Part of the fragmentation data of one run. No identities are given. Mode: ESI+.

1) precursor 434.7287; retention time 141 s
# m/z	intensità [%]
396.2240	17
391.6947	12
380.2266	36
353.1814	15
325.1891	15
320.1332	14
317.1880	16
313.1841	15
312.1820	15
306.1937	13
285.1194	15
283.1731	19
270.1514	15
252.1320	20
248.1362	12
244.1285	17
228.1305	13
226.0798	17
219.0737	13
216.0988	19
215.1263	13
203.1037	20
201.0844	16
175.0402	14
167.0674	14
159.0807	16
156.0766	24
155.0815	100
143.1150	19
132.1002	16
129.1023	13
129.0679	12
127.0852	80
120.0817	15
110.0713	20
98.0597	16

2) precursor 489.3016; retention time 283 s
# m/z	intensità [%]
489.2994	100
487.3422	16
470.3786	14
470.2830	46
431.2888	13
415.3024	17
413.2662	21
413.1905	13
410.7335	16
377.2318	16
356.7056	17
321.2404	14
313.9713	14
287.1297	14
283.1455	14
269.2064	14
265.7960	18
262.1499	14
241.1010	14
227.1422	16
219.1609	13
203.0907	13
186.1161	13
185.1277	15
174.0896	13
171.0215	13
168.0658	13
166.0874	19
159.0874	13
138.1210	13
129.1023	15
128.1077	14
120.0802	16
115.1010	17
113.0734	15
102.0741	14

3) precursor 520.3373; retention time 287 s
# m/z	intensità [%]
518.2894	13
501.2313	12
463.8052	16
405.2285	13
379.1618	14
337.2665	15
335.9039	13
335.4086	12
328.0989	13
327.1670	17
324.9667	15
314.1964	12
289.1945	13
265.2548	13
259.1426	14
258.1087	13
233.1640	14
228.1797	15
186.1295	16
186.0699	15
184.0732	100
175.2163	17
175.1874	13
173.1282	14
166.0898	20
165.0974	15
164.9263	14
156.0333	13
155.0095	12
141.1060	13
136.0769	15
129.1017	14
124.9950	12
120.0775	15
104.1091	13
93.0663	14

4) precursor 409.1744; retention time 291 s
# m/z	intensità [%]
341.2384	14
336.1591	15
335.1456	13
335.1188	15
335.0941	17
333.2135	13
322.0672	12
317.0959	10
311.0545	12
301.1778	11
293.2345	10
284.9980	13
283.1219	10
278.0840	12
260.1933	10
244.2718	15
237.0562	12
233.1337	12
231.1228	11
226.0409	12
221.0924	14
208.9018	18
195.1308	10
190.0477	76
173.0403	26
172.0385	100
169.0929	10
152.0687	13
144.0157	14
137.0461	12
136.0777	16
135.0476	14
130.0679	15
110.0668	11
108.0822	11
91.0562	16

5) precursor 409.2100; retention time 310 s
# m/z	intensità [%]
393.3764	11
355.2541	13
354.1235	13
353.1567	16
353.1466	24
351.1336	11
333.1302	13
311.1878	14
294.9622	11
282.0927	12
280.2562	11
276.1252	12
271.1078	10
269.0497	10
263.0807	10
237.0623	12
235.0498	10
226.9983	15
225.0797	11
222.1074	11
196.9482	11
191.1309	10
191.0504	17
190.0472	65
185.0681	10
184.9789	11
184.0743	11
182.1189	11
173.0436	11
173.0106	13
172.0381	100
168.0889	18
164.1080	20
160.1169	11
136.9368	13
86.9535	15

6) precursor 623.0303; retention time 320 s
# m/z	intensità [%]
623.0300	100
593.3309	21
584.2199	19
578.8273	19
573.1503	21
558.0090	20
543.1863	21
487.8031	19
477.7100	21
475.9901	20
459.2109	20
442.1716	23
410.9471	20
365.3090	19
363.2824	19
362.2806	20
361.2758	27
360.2471	20
356.2140	19
351.1934	20
339.2826	20
320.2223	22
318.3576	20
296.1968	20
285.1593	22
282.2331	24
261.0365	28
256.9617	19
228.2643	19
175.1508	20
170.0585	21
161.0969	27
159.0949	27
129.0612	20
119.0865	47
117.0691	22

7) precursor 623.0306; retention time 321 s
# m/z	intensità [%]
623.0291	100
621.0515	33
574.3015	31
560.2925	27
540.0059	42
509.1389	29
475.2180	59
437.1884	41
413.6789	30
387.0190	26
382.2785	30
373.9682	29
366.3502	29
363.2921	27
339.3004	28
332.1836	30
292.8328	27
290.0028	31
288.2785	33
281.0284	29
249.1201	26
247.1694	31
243.1080	30
213.1579	32
211.2035	30
210.2311	30
201.1574	32
159.0746	27
156.1151	39
155.0080	27
152.1054	26
136.0744	30
129.1062	27
123.9925	29
106.0706	32
98.9850	34

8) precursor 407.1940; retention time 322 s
# m/z	intensità [%]
405.1680	4
370.1797	4
351.1325	6
348.2373	4
337.3112	4
336.2586	4
334.1324	4
333.1231	17
309.0309	4
264.1613	4
256.1400	4
251.2642	5
229.1232	4
228.0953	4
208.0405	4
207.1012	4
197.1264	4
191.0526	13
190.0489	59
189.0341	4
184.0699	4
174.9846	4
173.0431	16
172.0377	100
166.0563	5
164.9286	7
163.0272	4
162.0901	9
159.1171	4
157.0129	5
144.0450	6
143.8533	4
129.1067	4
116.0816	4
110.0729	9
47.0320	4

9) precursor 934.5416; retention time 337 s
# m/z	intensità [%]
651.8914	4
646.8311	5
552.2531	4
537.3740	5
525.2988	5
522.3505	13
522.2618	9
521.3410	36
520.3383	100
519.3333	5
518.3111	11
516.2952	4
508.6599	4
506.3180	6
503.3316	4
475.1978	5
438.1969	5
437.1884	11
420.3080	4
417.2491	6
415.2052	5
409.2242	6
386.1754	4
359.3234	5
339.2898	8
337.2738	9
283.1321	4
227.1812	6
224.0135	4
218.1263	5
184.0725	26
164.0699	5
147.1143	4
119.0843	5
106.0543	11
89.8841	5

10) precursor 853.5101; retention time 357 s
# m/z	intensità [%]
850.5542	11
766.6171	14
730.2502	10
679.3396	10
654.2969	10
593.3627	11
558.3058	10
556.3648	10
544.3370	13
543.4207	12
542.3200	21
540.8705	11
534.2019	10
532.3658	10
529.2927	10
525.3170	9
524.2925	10
523.3052	10
522.3474	13
496.3336	10
466.3289	11
442.1282	10
441.3553	10
439.1823	11
438.2928	11
438.2312	11
438.1864	18
437.1889	100
431.2660	10
415.2037	9
366.1402	9
331.1895	12
260.0580	10
203.0984	11
192.1182	14
184.0677	11

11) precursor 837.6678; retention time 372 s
# m/z	intensità [%]
592.4352	6
546.3306	7
544.3345	17
524.3602	13
523.3552	28
522.3513	100
510.3152	6
509.3278	6
496.1844	7
483.2564	8
477.3492	7
460.2847	8
459.2533	10
451.8204	6
420.2467	8
405.2727	6
371.1716	6
364.1017	9
340.7926	7
340.2937	6
307.2659	6
270.1202	9
247.1259	6
215.1377	9
207.9950	6
203.1416	6
184.1120	7
184.0720	36
179.1003	6
171.1150	6
141.8461	6
120.0819	6
107.1440	8
105.1090	7
104.1307	8
104.1069	13

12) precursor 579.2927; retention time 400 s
# m/z	intensità [%]
577.4313	6
482.1384	8
472.8562	7
458.2442	6
388.7576	6
383.2044	7
336.2430	8
321.2224	6
319.1701	8
317.2907	8
303.1716	7
303.1464	8
302.3104	6
302.1427	31
301.1411	100
297.2351	9
294.2089	6
284.1597	6
283.1596	12
281.1720	7
279.1538	7
277.2064	7
246.1144	7
243.2911	6
242.2829	27
239.2341	6
205.0869	7
203.1387	8
187.0555	6
184.0730	6
173.2015	8
171.0526	7
164.9213	6
149.0226	7
146.0697	7
115.0902	6

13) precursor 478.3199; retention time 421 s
# m/z	intensità [%]
478.3191	100
476.3809	10
476.2768	9
469.3870	8
449.3601	9
406.3336	8
392.9544	8
359.1684	8
345.1657	8
339.2841	11
339.2053	9
326.2842	10
322.1741	8
313.1860	8
308.3308	19
306.3048	8
299.0736	8
294.3212	8
279.9666	8
246.2328	8
214.1255	9
203.1046	11
201.0701	7
192.9571	8
169.0799	8
161.1345	8
147.1117	8
140.0784	7
135.1215	13
133.1004	11
130.0656	8
129.1062	11
121.1012	9
116.0924	7
115.0368	10
109.0743	8

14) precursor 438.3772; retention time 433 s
# m/z	intensità [%]
411.7855	7
367.3595	7
339.2231	16
335.1468	7
327.2104	13
323.2599	7
322.3492	7
321.2225	9
319.1875	7
274.2293	8
244.9278	7
240.1574	8
239.1465	26
236.0504	9
235.1321	7
233.1459	8
225.2050	11
195.1249	12
184.0689	10
178.0431	7
177.1127	22
157.0829	7
155.0080	7
151.0951	10
135.9616	9
134.9160	6
134.0930	11
133.0851	100
122.0942	7
120.0863	8
120.0123	9
119.0951	8
112.1242	7
107.0719	12
89.0737	7
89.0587	10

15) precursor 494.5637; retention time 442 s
# m/z	intensità [%]
494.5626	100
492.3252	6
483.2520	8
420.3202	6
418.3581	8
394.1851	7
379.3851	6
359.1197	7
355.2803	6
337.3666	9
336.2175	6
323.3864	7
321.3293	6
320.3314	9
308.3290	8
308.1062	6
307.1266	6
306.2841	6
294.3249	6
293.1734	6
286.2982	7
277.0641	7
271.3173	9
268.3166	8
240.0403	11
239.1542	8
229.1537	6
191.0650	6
184.0729	10
178.1147	7
177.1194	9
165.0566	8
164.9213	6
140.0691	8
133.0874	11
130.0952	6

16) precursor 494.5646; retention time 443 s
# m/z	intensità [%]
494.5645	100
491.9480	9
491.4234	9
485.3700	10
420.3296	11
390.2961	8
383.3301	10
370.3378	13
358.2996	11
341.3629	12
340.3588	14
336.3784	8
323.3513	25
322.3459	48
320.3258	9
320.1764	11
284.9616	10
283.1742	9
279.1595	10
273.1477	14
271.1769	9
270.0226	14
267.2859	12
254.2831	9
250.2515	9
217.1090	13
215.1015	9
207.1820	8
195.1228	10
184.0740	8
179.1272	11
177.1136	10
173.0161	12
140.0834	12
133.0869	29
120.0865	16

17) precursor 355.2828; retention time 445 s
# m/z	intensità [%]
353.2868	82
335.2931	61
335.1621	67
321.3122	63
321.2759	100
319.2845	62
297.2142	87
285.2571	79
272.1469	73
266.2601	70
254.2928	67
253.2542	63
250.2517	60
247.2421	95
227.2295	58
225.1816	70
210.0877	68
197.0993	62
195.1702	61
195.1063	60
184.0666	74
177.9984	60
174.1318	60
174.0846	60
165.1540	58
164.1516	58
163.1421	65
161.0997	65
146.1061	71
125.1421	71
121.1016	58
117.0714	73
111.1143	64
109.0995	61
97.0626	60
47.9899	75

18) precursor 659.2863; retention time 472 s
# m/z	intensità [%]
659.2844	100
657.4980	12
639.3284	12
611.4844	10
586.5958	10
583.2441	13
563.4551	10
478.3224	16
451.3938	16
423.3496	10
421.3769	13
406.3101	10
375.2298	13
372.2794	9
371.2484	11
352.2335	10
336.3552	17
326.0861	13
291.1893	11
269.1314	9
264.2635	18
259.1668	13
216.0878	11
204.0855	22
186.0809	20
184.0686	31
165.0490	10
149.0203	11
145.0985	15
138.0526	18
135.0824	9
132.0957	10
130.0974	10
128.1190	9
126.1043	17
119.0864	14

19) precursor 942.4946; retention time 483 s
# m/z	intensità [%]
863.6270	12
862.6362	11
845.5958	19
844.6068	15
781.5513	9
780.5681	12
731.2698	14
690.2455	13
660.2231	15
659.2468	14
658.2373	15
657.3328	10
657.2333	34
569.2235	22
539.2692	12
538.5399	13
528.1943	18
521.5185	14
520.4958	35
513.2021	11
454.1617	11
421.2619	11
368.1538	9
367.1442	32
366.1375	100
321.3792	15
292.0999	43
274.0912	28
270.8362	11
265.2711	10
252.2203	14
204.0893	43
186.0754	21
168.0683	14
139.0617	12
138.0579	9

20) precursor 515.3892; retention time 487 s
# m/z	intensità [%]
515.3913	100
513.4406	8
513.3820	10
512.5674	9
512.4771	8
494.5515	9
477.9267	6
467.2792	9
457.2870	11
450.2750	5
434.3608	7
416.3598	6
401.3444	8
352.2106	7
347.3258	10
333.2751	5
333.1844	10
332.3322	6
313.2106	6
310.1575	6
280.2893	7
260.2958	10
249.1390	8
239.0956	9
236.1785	8
226.2202	8
189.0261	10
185.1112	7
184.0769	9
177.1291	10
170.0868	6
155.1060	9
140.1396	17
125.0195	7
120.0753	12

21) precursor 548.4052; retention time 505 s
# m/z	intensità [%]
530.3983	14
529.3847	14
476.3932	14
476.3282	19
475.3612	14
474.3703	17
395.4368	19
394.4004	28
381.2217	20
378.3994	16
378.1656	17
377.3954	29
377.1227	16
376.3907	100
354.4183	19
339.3000	16
300.1708	16
298.3414	17
294.3004	16
292.2987	16
286.3111	36
264.2098	18
256.2672	16
250.2537	13
215.1036	17
175.1135	15
166.0900	18
155.0052	22
145.1005	22
142.9559	15
142.9393	14
142.0187	13
124.0876	17
119.0775	15
107.0842	16
98.9819	18

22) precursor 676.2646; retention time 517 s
# m/z	intensità [%]
676.2639	7
674.3558	4
673.5301	4
670.5413	4
535.5040	5
507.0152	5
505.3918	4
501.2889	4
494.5735	4
435.4214	4
422.4170	4
421.4656	4
407.1420	9
405.3124	3
380.2370	4
367.2753	4
365.3541	4
339.3334	6
336.1443	4
313.2782	8
244.2623	4
243.0894	4
231.0652	7
219.1694	5
193.0509	4
186.1538	3
186.0779	4
185.0757	10
184.0719	100
168.0604	3
166.0565	4
163.8253	4
135.0452	4
133.0843	4
124.9994	4
97.0505	5

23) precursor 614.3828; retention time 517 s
# m/z	intensità [%]
521.5080	23
521.3256	10
520.5005	30
504.5028	10
503.5032	25
502.4959	18
451.1610	11
450.4182	11
405.3083	10
366.1369	65
330.2498	12
329.2426	23
273.0485	11
266.2949	11
265.2705	14
264.2646	51
219.1193	10
205.0879	23
204.0842	65
197.1461	10
191.1087	10
186.0746	38
170.0712	10
168.0646	100
162.8371	13
146.1777	10
145.0695	13
144.0628	11
139.0546	11
138.0537	58
128.0446	10
126.0544	14
112.0904	10
97.0310	9
96.0460	11
57.0518	9

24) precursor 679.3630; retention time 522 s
# m/z	intensità [%]
643.2969	17
634.2995	6
625.6583	6
622.3320	6
621.3109	23
566.2507	11
565.2501	8
510.1930	9
509.1820	25
468.3032	6
456.9818	5
423.4356	6
389.3304	7
383.3176	10
364.2613	6
343.1344	7
341.0976	9
336.3782	6
336.1923	8
335.1754	16
279.1093	9
223.0625	5
215.1393	6
207.1218	6
191.1201	6
186.0755	6
185.0745	14
184.1149	6
184.0721	100
167.0675	7
165.1155	6
165.0644	6
161.0970	6
148.0465	5
139.8975	6
131.0311	6

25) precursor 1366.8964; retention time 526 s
# m/z	intensità [%]
1326.2865	9
1254.2571	10
1216.5375	10
1202.9728	10
1173.9865	12
824.6565	11
808.5813	14
796.5699	12
794.6131	9
789.5894	9
774.6080	10
765.5011	15
761.5739	11
752.4023	14
749.5715	11
748.6033	41
747.6060	64
746.6029	100
746.2972	15
745.5833	29
744.7319	15
744.5891	61
743.5775	17
743.3731	10
742.7012	11
742.5799	15
740.5442	11
725.5535	9
705.5765	11
705.5185	11
667.4765	12
605.5742	14
599.3973	10
474.3175	10
366.1331	25
184.0740	24

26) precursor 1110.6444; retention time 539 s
# m/z	intensità [%]
1012.6170	4
725.5477	4
643.2916	8
622.3130	7
621.3086	13
495.5651	8
495.2957	14
494.5658	38
490.3416	5
474.3181	30
473.3166	100
464.9233	3
417.2560	6
184.0730	5

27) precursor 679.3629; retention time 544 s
# m/z	intensità [%]
643.2873	18
622.3079	15
621.3082	26
578.2916	12
566.2538	10
565.2491	12
537.5305	9
510.1915	11
509.1871	27
494.5671	14
483.3352	13
423.3740	10
354.2620	10
352.3304	14
337.1768	15
336.1688	10
335.1756	22
324.3366	9
313.2704	24
295.2020	9
288.6980	9
279.1180	9
271.1995	11
249.1487	9
243.1858	11
240.8603	10
240.0466	13
216.1433	10
215.1363	23
197.1296	14
186.1080	14
186.0787	10
185.0776	35
184.1003	17
184.0730	100
126.9718	18

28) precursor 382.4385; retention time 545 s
# m/z	intensità [%]
382.4389	100
380.8727	5
352.3559	10
341.2437	6
284.3001	6
271.3071	4
268.2935	8
254.2856	4
252.1316	7
214.2505	7
200.0369	7
192.1819	8
179.1426	9
175.0741	10
148.1187	9
138.0974	9
130.1585	11
128.1458	8
124.1142	7
101.0563	7
94.8581	12

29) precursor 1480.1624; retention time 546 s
# m/z	intensità [%]
1353.6603	9
1272.6136	10
1251.9005	11
1131.1504	10
968.8471	11
786.6265	11
783.5577	10
776.1471	10
774.7025	11
771.6293	10
768.5804	10
756.6124	16
752.7844	18
749.5864	17
748.6833	10
748.6133	9
748.5773	9
747.6462	9
745.5826	11
735.5657	36
734.5597	22
734.0163	13
733.6232	9
733.5703	9
731.5737	9
729.5747	9
725.5577	16
721.5936	15
720.6146	9
719.6544	9
718.5457	13
705.5722	12
704.6743	20
704.5764	24
703.5751	100
184.0739	38

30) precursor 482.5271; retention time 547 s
# m/z	intensità [%]
482.5283	100
480.5130	76
466.5185	3
465.5150	4
464.5153	20
456.1955	3
405.8411	3
360.0016	4
340.2898	3
326.2792	4
286.2578	4
283.3193	3
282.3114	3
270.3130	4
268.2287	3
258.2756	8
257.2869	4
256.2628	10
255.2864	6
254.2812	24
247.8763	3
247.1633	3
241.2737	3
240.2686	3
238.1623	3
226.2521	7
182.0438	4
178.0935	3
172.0855	3
171.1618	3
155.0739	4
139.8551	3
135.0014	3
104.1084	4
88.0841	3
73.0224	3

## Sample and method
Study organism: Pseudomonas aeruginosa group
Acquired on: maXis
Study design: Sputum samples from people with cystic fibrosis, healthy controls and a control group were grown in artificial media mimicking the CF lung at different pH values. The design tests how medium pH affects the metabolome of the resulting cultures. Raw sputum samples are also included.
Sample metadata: health: cystic fibrosis; material: sputum (uncultured)
Project: WinCF pH Experiments
